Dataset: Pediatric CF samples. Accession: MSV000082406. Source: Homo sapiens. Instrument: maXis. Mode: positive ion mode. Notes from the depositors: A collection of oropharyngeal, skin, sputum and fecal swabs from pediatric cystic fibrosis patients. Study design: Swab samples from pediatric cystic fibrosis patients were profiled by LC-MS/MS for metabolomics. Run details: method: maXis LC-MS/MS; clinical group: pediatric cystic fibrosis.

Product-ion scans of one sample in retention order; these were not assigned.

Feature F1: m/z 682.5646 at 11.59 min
365.134:100 337.102:41 366.137:40 682.567:29 338.105:17 679.544:6 367.140:6 401.231:4 368.145:3 339.111:3 157.098:3 680.581:3 111.079:2

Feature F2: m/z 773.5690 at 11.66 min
773.566:100 771.564:33 771.606:31 769.602:20 147.119:15 99.046:11 337.100:11 167.139:11 704.594:10 195.126:9 704.644:9 605.482:9 203.093:9 706.628:9

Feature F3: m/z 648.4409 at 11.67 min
337.103:100 648.441:11 338.107:9 621.420:5 447.293:3 313.198:3 175.126:3 389.246:3 117.088:3 563.379:3 505.330:3 646.450:3 233.172:2 496.328:2

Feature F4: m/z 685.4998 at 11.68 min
401.226:100 682.568:23 402.235:20 683.514:16 403.245:16 683.556:14 443.347:14 681.557:8 682.506:8 337.096:8 365.139:7 340.106:7 664.617:7 404.262:6

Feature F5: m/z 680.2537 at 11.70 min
365.135:100 337.104:49 366.137:26 338.105:8 367.139:6 283.261:5 227.198:3 361.236:3

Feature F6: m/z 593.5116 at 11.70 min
593.512:100 283.165:8 311.197:8 591.492:7 119.082:5 590.488:5 147.110:5 128.050:5 160.084:4 230.127:4 138.101:4 135.074:4 337.098:4 591.442:4

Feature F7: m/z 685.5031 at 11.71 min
401.229:100 685.500:81 403.244:36 682.567:25 402.232:19 683.531:17 683.474:11 683.575:11 411.361:7 338.114:7 404.232:7 117.104:6 117.084:6 387.922:6

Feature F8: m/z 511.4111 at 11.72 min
227.138:100 511.408:37 228.140:11 207.161:5 104.015:5 137.092:4 80.943:4 209.109:4 149.131:4 445.234:3 245.144:3 426.195:3 95.088:3 149.995:3

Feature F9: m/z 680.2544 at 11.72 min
365.134:100 337.103:40 366.136:25 338.104:11 283.259:6

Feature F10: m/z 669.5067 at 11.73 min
385.235:100 669.509:65 667.789:44 386.239:43 667.444:35 666.573:30 667.542:22 365.136:21 389.222:20 325.192:18 666.784:18 667.128:17 387.244:15 263.121:14

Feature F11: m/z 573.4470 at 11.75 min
227.198:100 573.443:41 233.111:29 337.104:27 291.191:26 261.107:20 234.119:11 263.163:10 311.287:8 160.079:7 571.430:7 193.121:6 338.101:6 177.105:6

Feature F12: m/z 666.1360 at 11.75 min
663.553:100 664.558:61 447.288:23 621.413:17 117.087:15 389.250:13 325.197:12 175.131:12 115.073:11 365.133:11 227.196:11 313.189:10 331.208:10 267.167:9

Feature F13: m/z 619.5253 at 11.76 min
619.524:100 227.198:41 305.168:35 617.483:27 311.291:24 99.040:11 337.098:11 210.115:7 130.046:7 312.292:7 333.201:6 617.394:6 193.157:5 309.297:5

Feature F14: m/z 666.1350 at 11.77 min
663.552:100 664.553:63 233.170:20 197.113:20 447.291:20 621.415:18 505.335:18 563.372:18 365.135:15 117.089:14 409.266:12 175.135:11 247.829:11 561.353:11

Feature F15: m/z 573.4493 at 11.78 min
227.198:100 233.113:22 573.448:20 337.106:17 263.160:14 365.139:13 291.186:9 228.198:7 93.065:6 261.102:6 285.179:5 114.132:4 321.224:4 203.176:4

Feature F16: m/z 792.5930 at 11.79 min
792.597:100 309.278:6 790.610:5 233.173:4 169.155:3 237.082:3 505.340:3 197.225:3 191.062:3 112.117:2 184.077:2 657.446:2 790.081:2 393.273:2

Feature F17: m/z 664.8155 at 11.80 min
117.086:100 563.378:95 389.243:88 365.134:81 505.329:71 233.172:63 175.130:61 621.424:57 186.118:51 81.066:49 447.288:49 503.318:49 213.166:48 445.273:47

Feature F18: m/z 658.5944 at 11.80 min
309.275:100 310.283:12 311.291:11 309.221:9 655.511:8 117.090:7 345.206:6 421.269:5 139.111:5 85.096:4 343.178:4 447.298:4 253.245:4 371.253:4

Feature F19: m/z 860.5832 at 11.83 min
792.598:100 793.601:49 173.122:9 179.169:8 89.052:8 496.841:8 383.293:7 154.116:7 858.628:7 795.554:7 429.259:7 177.133:7 794.590:7 450.344:7

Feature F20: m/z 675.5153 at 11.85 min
365.133:100 337.103:55 283.261:31 673.503:20 675.515:18 227.195:8 563.390:6 284.266:5 389.214:5 307.264:4 366.140:4 135.115:4 371.243:3 365.203:3

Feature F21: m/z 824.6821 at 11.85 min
255.230:100 824.687:30 256.231:28 217.189:16 137.092:16 283.253:12 299.272:12 175.126:11 476.007:11 298.282:11 191.105:10 421.351:10 297.265:10 411.356:10

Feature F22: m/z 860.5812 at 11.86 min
792.600:100 793.609:46 794.605:18 858.680:16 175.132:13 857.624:11 327.118:10 737.518:10 114.994:9 858.212:9 389.250:9 525.856:9 133.114:8 443.827:8

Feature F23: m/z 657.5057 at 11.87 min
309.276:100 371.255:26 310.277:22 655.512:14 345.200:12 311.291:11 654.506:11 657.509:10 438.776:8 121.097:6 273.160:5 355.278:5 117.086:5 291.210:5

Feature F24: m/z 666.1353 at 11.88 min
663.553:100 664.553:85 233.172:59 447.292:55 505.333:40 621.415:40 389.249:40 175.129:37 563.376:26 564.382:26 186.121:25 363.249:22 291.212:21 117.087:21

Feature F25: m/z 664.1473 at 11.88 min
233.171:100 505.332:96 447.291:73 389.247:71 311.292:55 621.419:53 117.086:53 186.120:45 157.118:42 563.372:42 175.129:38 291.215:38 409.261:36 661.497:35

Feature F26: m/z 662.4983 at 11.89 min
233.171:100 175.129:75 117.087:48 311.293:45 309.279:36 621.416:36 310.278:31 157.117:31 563.374:29 137.102:20 291.210:19 331.206:19 255.159:18 505.336:17

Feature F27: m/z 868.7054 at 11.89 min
255.229:100 868.706:39 865.669:20 256.233:19 866.663:14 117.086:10 771.587:8 223.129:6 242.218:6 163.068:6 183.199:6 177.110:6 704.425:6 831.641:6

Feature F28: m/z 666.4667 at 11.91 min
663.550:100 664.552:77 175.131:66 447.290:62 117.088:54 505.333:53 563.372:44 621.415:41 233.171:40 389.250:36 622.416:35 157.119:34 365.133:31 313.194:24

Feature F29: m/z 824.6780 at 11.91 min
255.227:100 824.690:39 256.230:30 822.896:19 821.661:13 111.079:12 89.052:12 349.198:11 255.197:11 121.105:11 109.062:11 459.359:10 161.124:10 147.005:10

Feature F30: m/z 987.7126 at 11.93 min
987.712:100 984.724:42 175.129:39 985.727:37 233.170:33 157.120:31 985.230:30 273.188:29 117.085:29 270.706:24 215.140:24 795.533:20 159.135:19 349.259:18

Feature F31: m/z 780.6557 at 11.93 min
255.229:100 256.237:26 297.278:14 780.664:13 283.257:12 495.313:8 423.366:8 281.241:7 487.326:7 193.196:7 481.365:7 351.222:6 134.084:6 523.369:6

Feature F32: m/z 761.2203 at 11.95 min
233.173:100 175.132:90 679.453:47 737.503:42 291.214:39 759.568:38 445.231:37 157.115:36 117.089:35 447.294:32 563.375:29 621.410:29 302.215:29 206.135:26

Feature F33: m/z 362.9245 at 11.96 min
163.071:100 105.028:63 164.073:33 158.962:26 106.030:25 243.096:15 200.139:7 92.051:7 166.084:7 318.149:6 226.957:6 107.037:5 145.020:5 90.973:5

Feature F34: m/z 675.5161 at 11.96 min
365.136:100 337.102:41 675.517:18 283.261:9 563.393:6 307.262:6 673.512:4 389.238:3 395.252:3 366.139:3 325.268:3 183.139:3 335.182:3 195.111:2

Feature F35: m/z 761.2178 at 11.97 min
117.087:100 175.130:79 233.170:68 447.290:64 157.118:52 215.145:37 467.305:36 389.253:35 505.329:33 445.231:33 115.071:32 273.183:31 563.372:29 438.287:26

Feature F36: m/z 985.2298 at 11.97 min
175.129:100 985.223:89 233.172:79 331.224:42 157.118:42 115.070:40 117.086:38 291.216:33 447.296:33 273.189:33 737.492:31 244.164:27 302.205:26 215.142:25

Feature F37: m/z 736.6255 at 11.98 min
255.229:100 453.305:18 736.625:14 283.257:13 297.280:13 365.135:11 313.210:10 450.333:9 215.138:9 595.461:7 131.072:7 113.128:7 546.031:7 453.775:7

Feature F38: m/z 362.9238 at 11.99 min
163.071:100 105.030:47 164.076:23 158.958:18 90.968:9 243.097:8 106.030:7 361.361:5 115.962:3 152.076:3 298.132:3 163.152:3

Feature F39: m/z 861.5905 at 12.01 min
792.593:100 793.597:44 794.598:20 859.669:10 273.177:8 859.594:8 226.952:7 858.700:7 679.465:7 857.692:6 387.186:6 680.638:6 337.104:6 547.409:6

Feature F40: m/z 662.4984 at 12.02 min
447.290:100 117.087:94 233.172:92 309.277:73 175.130:63 505.334:60 389.251:58 621.416:42 563.378:42 311.292:37 157.118:34 186.122:32 291.216:25 622.419:24

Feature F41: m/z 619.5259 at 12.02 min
619.524:100 333.201:31 311.295:13 305.168:13 617.472:10 275.156:10 319.187:10 334.200:8 121.094:8 226.949:8 312.298:6 261.147:6 395.355:6 320.190:5

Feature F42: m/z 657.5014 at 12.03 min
309.276:100 310.280:23 233.170:14 655.496:14 175.128:13 311.292:12 563.372:10 117.086:9 251.184:9 157.120:9 654.514:8 505.329:6 438.794:6 460.370:6

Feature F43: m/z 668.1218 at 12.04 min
668.122:100 505.333:53 389.249:52 665.543:52 175.129:48 117.087:46 447.290:43 621.413:38 233.173:37 313.196:33 186.119:33 448.297:32 409.266:32 365.135:29

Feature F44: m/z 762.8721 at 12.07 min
117.086:100 175.130:94 233.171:84 447.292:69 737.501:67 157.117:66 679.458:46 563.377:45 621.419:41 438.297:39 186.123:39 291.214:36 467.805:36 760.585:36

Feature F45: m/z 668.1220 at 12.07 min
668.121:100 447.294:76 621.421:53 389.248:46 409.264:44 665.548:42 505.333:40 175.129:39 117.087:38 380.244:37 563.374:35 438.288:29 186.121:29 467.305:29

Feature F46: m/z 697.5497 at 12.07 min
697.557:100 695.552:40 385.231:28 283.255:14 255.233:13 387.243:12 680.620:12 201.157:10 383.219:10 631.449:10 144.093:9 467.352:9 328.224:9 196.121:9

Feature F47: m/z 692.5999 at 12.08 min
255.228:100 689.523:19 283.260:16 159.111:14 227.135:12 667.782:11 325.208:10 438.288:10 86.104:10 215.175:9 421.364:9 690.518:9 255.269:8 297.279:8

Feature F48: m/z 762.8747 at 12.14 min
175.130:100 233.172:74 563.374:70 679.459:58 447.296:57 737.501:55 438.286:52 505.341:50 117.085:49 157.119:47 115.073:40 273.184:36 291.209:35 215.143:34

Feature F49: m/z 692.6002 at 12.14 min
255.227:100 283.263:43 256.234:28 337.105:24 667.791:17 297.278:12 221.135:12 461.371:12 383.215:11 226.950:11 404.247:11 690.514:11 108.081:11 409.271:10

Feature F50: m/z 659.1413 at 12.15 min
309.276:100 175.134:19 233.176:18 310.278:16 311.297:16 657.514:15 291.217:14 117.089:13 621.426:9 593.460:9 115.071:8 389.247:8 655.472:7 331.209:7

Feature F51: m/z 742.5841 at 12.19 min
739.609:100 739.573:74 226.949:62 411.362:44 117.087:41 397.385:39 301.172:36 639.920:31 90.975:29 365.134:29 341.112:29 455.313:29 429.301:28 454.298:28

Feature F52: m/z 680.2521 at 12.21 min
365.133:100 337.101:44 366.137:24 338.108:8 367.143:4 283.264:3 369.240:2

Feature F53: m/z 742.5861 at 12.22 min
742.584:100 739.555:31 226.948:26 739.609:25 603.520:16 740.582:14 676.530:12 212.132:11 187.157:10 496.332:10 403.237:9 151.118:9 409.265:9 427.248:9

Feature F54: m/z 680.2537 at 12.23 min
365.135:100 337.103:53 366.138:30 338.106:9 367.137:5

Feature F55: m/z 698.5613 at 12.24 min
698.564:100 696.572:25 695.581:21 695.520:18 309.277:12 415.275:11 631.478:11 696.515:10 633.591:10 111.076:9 361.225:9 515.410:8 225.152:8 402.225:8

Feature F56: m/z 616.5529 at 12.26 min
309.274:100 310.278:27 333.204:23 311.296:19 331.224:18 303.187:16 312.295:15 226.949:9 180.983:8 275.122:7 283.253:7 338.092:7 242.984:6 90.974:6

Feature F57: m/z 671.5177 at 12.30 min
387.250:100 671.525:61 668.126:14 309.278:14 668.455:12 388.250:11 133.096:11 226.954:9 365.130:8 389.261:7 669.515:6 345.201:5 583.398:5 667.786:5

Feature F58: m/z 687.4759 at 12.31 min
505.339:100 617.515:63 685.543:63 389.257:62 283.256:59 175.132:49 447.290:48 467.308:47 233.171:47 621.412:46 679.462:44 380.241:43 503.305:42 666.636:40

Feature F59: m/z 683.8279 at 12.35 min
365.131:100 175.129:95 447.293:77 115.070:71 233.173:59 117.086:57 366.137:56 337.100:55 505.330:49 291.215:43 157.119:42 338.105:40 681.551:32 679.448:28

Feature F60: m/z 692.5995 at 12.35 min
255.229:100 256.231:17 283.260:10 692.605:8 297.276:6 226.947:4 216.920:4 201.155:4 219.136:4 284.265:4 627.442:4 257.233:3 690.619:3 215.142:3

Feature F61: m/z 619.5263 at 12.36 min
619.523:100 311.289:44 312.296:26 333.202:20 310.282:14 334.203:11 617.468:11 557.450:11 165.086:10 215.181:8 307.156:8 157.117:7 211.095:7 313.293:7

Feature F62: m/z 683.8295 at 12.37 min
366.137:100 233.173:93 447.290:76 117.086:74 175.131:67 389.249:63 563.378:62 186.120:60 157.118:59 365.135:54 505.332:48 367.145:45 337.100:42 617.504:41

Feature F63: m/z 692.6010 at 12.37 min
255.229:100 256.231:28 283.259:14 297.276:8 692.591:6 627.446:4 632.462:4 383.204:4 560.494:4 625.480:4 689.529:3 315.284:3 117.083:3 158.959:3

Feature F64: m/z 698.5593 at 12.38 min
698.557:100 695.578:30 560.501:26 253.070:19 696.585:11 562.499:10 283.263:10 307.254:9 207.133:9 337.270:9 226.945:8 181.049:7 95.085:7 401.227:6

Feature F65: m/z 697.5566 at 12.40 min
697.559:100 695.582:29 560.501:16 387.249:5 408.255:5 435.290:4 384.220:4 158.960:4 133.082:4 253.065:3 401.239:3 561.516:3 121.058:3 255.258:3

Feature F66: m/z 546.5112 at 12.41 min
283.264:100 337.103:38 284.266:26 233.076:12 133.098:12 145.097:10 170.965:9 291.246:9 95.081:8 125.087:8 227.196:7 544.513:7 274.114:7 285.265:7

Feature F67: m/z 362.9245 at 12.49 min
105.028:100 106.033:34 163.077:22 126.023:6 164.076:5 90.974:5 360.330:4 211.119:4

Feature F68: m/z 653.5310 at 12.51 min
337.102:100 653.529:31 338.107:23 256.232:3 339.111:3

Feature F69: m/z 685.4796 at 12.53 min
447.292:100 505.335:98 117.087:93 233.172:89 175.129:77 621.416:70 563.376:68 679.458:62 389.250:56 409.266:53 186.120:52 215.144:47 380.242:46 273.185:43

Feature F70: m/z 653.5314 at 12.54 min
337.102:100 653.529:31 338.106:26 339.107:3 317.167:2

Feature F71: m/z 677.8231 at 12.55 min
365.134:100 663.452:68 337.102:42 607.390:29 366.136:26 664.454:22 551.321:9 608.387:8 338.104:7 175.131:3 233.176:3 505.329:3 291.212:3 117.088:2

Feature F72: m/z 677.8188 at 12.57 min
663.453:100 365.134:63 607.389:45 337.102:31 664.456:26 608.394:12 551.326:12 366.138:9 338.106:5 552.331:3 495.262:3 367.138:3 117.089:2

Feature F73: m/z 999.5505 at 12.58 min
337.103:100 338.106:18 685.435:11 686.436:5 339.108:3

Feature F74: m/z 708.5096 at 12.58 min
365.135:100 607.387:51 551.329:46 663.451:35 495.267:34 366.138:22 664.460:19 608.398:17 496.262:16 552.326:14 687.143:11 705.566:10 439.204:9 686.810:9

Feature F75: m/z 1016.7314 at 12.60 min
1016.733:100 1014.248:51 175.130:48 1013.744:41 101.092:38 157.118:34 302.206:28 233.171:28 355.283:23 291.218:22 117.087:22 273.184:21 1014.761:16 244.165:15

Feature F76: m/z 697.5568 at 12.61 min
697.556:100 695.572:22 307.258:14 256.232:13 282.280:10 120.984:9 413.264:9 387.243:8 612.936:8 255.232:7 627.438:7 151.108:7 496.814:7 607.382:6

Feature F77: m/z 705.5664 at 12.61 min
365.134:100 551.326:50 663.448:32 607.388:30 705.564:23 366.135:16 685.439:16 495.258:11 552.333:11 664.456:9 687.129:8 608.397:8 686.434:6 703.551:6

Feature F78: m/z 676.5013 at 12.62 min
365.134:100 663.452:100 607.389:56 337.102:42 551.323:17 366.139:8 608.390:8 495.265:6 338.103:5 226.952:4 664.455:3 673.545:3 175.136:3

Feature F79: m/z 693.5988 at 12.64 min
255.227:100 256.231:37 283.260:24 690.556:14 627.425:10 298.281:9 226.947:9 179.175:8 385.232:8 365.127:7 691.452:7 679.451:7 383.215:7 177.104:7

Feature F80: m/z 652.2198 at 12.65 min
337.102:100 338.106:19 255.230:5 339.107:3 256.229:3

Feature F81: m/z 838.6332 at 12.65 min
838.641:100 311.291:45 554.869:17 115.070:13 157.117:13 233.170:11 438.786:10 555.374:10 176.131:10 227.229:9 409.284:9 836.730:9 269.243:8 117.086:8

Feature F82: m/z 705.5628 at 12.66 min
365.133:100 366.138:18 607.391:16 705.567:13 551.329:13 663.452:12 226.950:10 243.093:5 115.073:5 685.435:4 367.147:4 184.069:4 664.457:4 495.262:4

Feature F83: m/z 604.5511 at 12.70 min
255.230:100 256.231:14 283.260:11 261.106:9 317.205:7 291.190:7 318.211:6 601.471:6 365.133:5 262.139:4 602.307:4 292.243:4 320.222:3 233.078:3

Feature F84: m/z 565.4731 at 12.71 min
565.477:100 226.947:48 147.120:12 282.280:12 284.297:10 262.249:10 111.113:9 243.042:9 284.267:8 218.036:7 337.103:7 563.472:6 251.128:6 547.545:6

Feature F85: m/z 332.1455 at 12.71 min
149.056:100 105.028:62 150.060:13 260.183:5 330.194:2

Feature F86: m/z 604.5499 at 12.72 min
255.229:100 256.235:20 283.264:11 365.128:10 291.188:7 257.236:5 337.105:5 197.072:5 309.278:4 262.110:4 318.217:4 317.209:4 417.334:4 261.102:3

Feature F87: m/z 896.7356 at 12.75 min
896.741:100 226.948:51 893.748:44 894.662:36 894.781:35 894.714:32 211.165:32 283.258:30 233.196:25 548.014:25 582.802:24 669.497:23 892.645:22 893.682:22

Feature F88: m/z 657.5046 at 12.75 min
317.171:100 654.535:49 657.511:37 655.543:26 371.249:20 307.260:17 653.536:14 318.174:14 445.220:12 335.192:9 347.226:8 255.219:8 175.128:8 339.113:8

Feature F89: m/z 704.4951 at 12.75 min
365.135:100 366.144:10 226.949:9 307.267:7 685.440:6 505.335:6 233.173:6 701.544:5 437.279:5 337.273:4 214.135:4 351.222:4 133.082:4 702.525:4

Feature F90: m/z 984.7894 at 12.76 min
283.260:100 984.785:32 284.262:22 158.964:17 93.065:11 231.178:11 667.716:10 327.207:10 782.607:10 133.080:10 216.922:10 151.112:10 306.212:9 553.439:9

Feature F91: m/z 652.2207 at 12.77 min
337.103:100 338.105:20 255.231:6
